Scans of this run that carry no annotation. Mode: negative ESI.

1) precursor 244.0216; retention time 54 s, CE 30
"152.994","100"
"146.044","65"
"171.005","51"
"78.957","30"
"124.005","29"
"168.026","23"
"96.968","18"
"119.033","11"
"128.033","10"
"101.022","7"

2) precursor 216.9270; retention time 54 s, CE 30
"96.968","100"
"78.957","33"
"198.916","14"
"96.920","3"
"168.041","2"
"216.927","1"

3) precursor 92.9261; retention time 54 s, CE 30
"92.926","100"
"70.213","1"

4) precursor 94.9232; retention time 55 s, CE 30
"94.923","100"
"69.388","3"
"77.113","1"

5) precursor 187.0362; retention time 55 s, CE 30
"125.095","100"
"78.957","76"
"128.033","32"
"96.968","29"
"98.972","27"
"131.081","24"
"80.962","14"
"169.060","6"
"84.987","6"
"149.899","5"

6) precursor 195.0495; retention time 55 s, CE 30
"96.968","100"
"160.840","64"
"195.050","24"
"78.957","17"
"75.007","12"
"129.018","11"
"176.934","9"
"158.924","4"
"99.007","4"
"87.007","3"

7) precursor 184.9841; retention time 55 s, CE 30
"96.968","100"
"78.957","69"
"184.984","18"
"166.974","3"
"128.034","2"

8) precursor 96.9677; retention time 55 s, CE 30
"78.957","100"
"96.968","20"

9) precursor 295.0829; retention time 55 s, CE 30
"295.083","100"
"177.056","16"
"159.045","9"
"94.923","7"
"92.926","4"
"135.028","4"
"78.957","3"
"236.865","2"
"235.063","2"
"117.017","2"

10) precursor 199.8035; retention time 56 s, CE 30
"199.804","100"
"162.837","67"
"164.834","60"
"78.957","3"
"140.010","3"
"165.835","1"
"128.033","1"
"163.838","1"

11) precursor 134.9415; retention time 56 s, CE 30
"75.007","100"
"72.991","11"
"96.968","10"
"59.012","9"
"117.018","8"
"71.012","3"
"89.022","2"
"76.010","1"

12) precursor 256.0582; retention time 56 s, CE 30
"256.058","100"
"119.033","48"
"78.957","32"
"136.916","26"
"101.022","23"
"124.005","19"
"59.012","18"
"100.039","13"
"89.022","6"
"198.038","5"

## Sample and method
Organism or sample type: Homo sapiens
Treatment: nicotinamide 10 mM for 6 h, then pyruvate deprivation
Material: colorectal cancer cells
Method: negative mode, HSS T3 reversed phase
Strain: RKO
Time: 72 h pyruvate deprivation
Genotype: SIRT3 knockdown (shSIRT3)
Title: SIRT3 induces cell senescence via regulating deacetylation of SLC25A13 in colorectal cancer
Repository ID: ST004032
